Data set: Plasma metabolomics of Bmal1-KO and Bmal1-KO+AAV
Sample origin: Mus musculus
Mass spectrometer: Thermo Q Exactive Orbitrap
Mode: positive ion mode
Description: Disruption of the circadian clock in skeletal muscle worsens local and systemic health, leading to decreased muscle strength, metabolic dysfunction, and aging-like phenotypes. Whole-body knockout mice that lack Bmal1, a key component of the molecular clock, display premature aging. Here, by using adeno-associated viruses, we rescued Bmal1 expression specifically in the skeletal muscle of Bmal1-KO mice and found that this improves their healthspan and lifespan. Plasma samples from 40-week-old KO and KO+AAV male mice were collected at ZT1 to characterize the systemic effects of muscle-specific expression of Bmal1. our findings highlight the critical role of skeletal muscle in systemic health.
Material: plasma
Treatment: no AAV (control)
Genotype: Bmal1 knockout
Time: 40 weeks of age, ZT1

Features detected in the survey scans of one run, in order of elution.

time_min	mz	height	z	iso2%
16.92	247.166	4.0e5	-	-
16.92	122.547	1.2e5	-	-
16.93	101.071	8.9e5	1	-
16.93	105.042	3.4e5	-	-
16.93	97.076	2.0e5	-	-
16.93	226.011	1.0e5	-	-
16.93	119.089	2.2e5	-	-
16.93	789.614	2.1e5	-	-
16.94	131.533	8.1e5	-	-
16.95	312.325	1.2e5	1	-
16.95	814.625	1.2e5	-	-
16.97	86.097	1.5e5	-	-
16.98	90.507	2.3e5	-	-
16.98	113.017	2.0e5	-	-
16.98	794.608	2.3e5	-	-
16.98	120.025	9.6e4	-	-
16.99	813.682	1.4e5	1	-
16.99	769.597	1.0e5	-	-
17.00	111.522	2.7e5	-	-
17.00	229.198	2.4e5	-	-
17.00	244.190	8.4e5	-	-
17.00	768.594	1.9e5	-	-
17.00	408.307	1.8e5	1	-
17.00	165.113	1.8e5	-	-
17.00	209.153	1.6e5	1	-
17.00	123.092	1.5e5	-	-
17.00	198.185	1.3e5	-	-
17.01	181.108	3.0e5	-	-
17.01	154.097	2.4e5	-	-
17.01	166.097	2.4e5	-	-
17.01	138.102	1.9e5	-	-
17.01	96.068	1.6e5	-	-
17.01	142.061	1.3e5	-	-
17.02	117.066	4.6e5	-	-
17.02	95.061	4.2e5	1	-
17.02	122.071	4.2e5	-	-
17.02	84.064	4.1e5	-	-
17.02	149.094	3.9e5	-	-
17.02	141.065	2.3e5	-	-
17.02	183.087	2.1e5	-	-
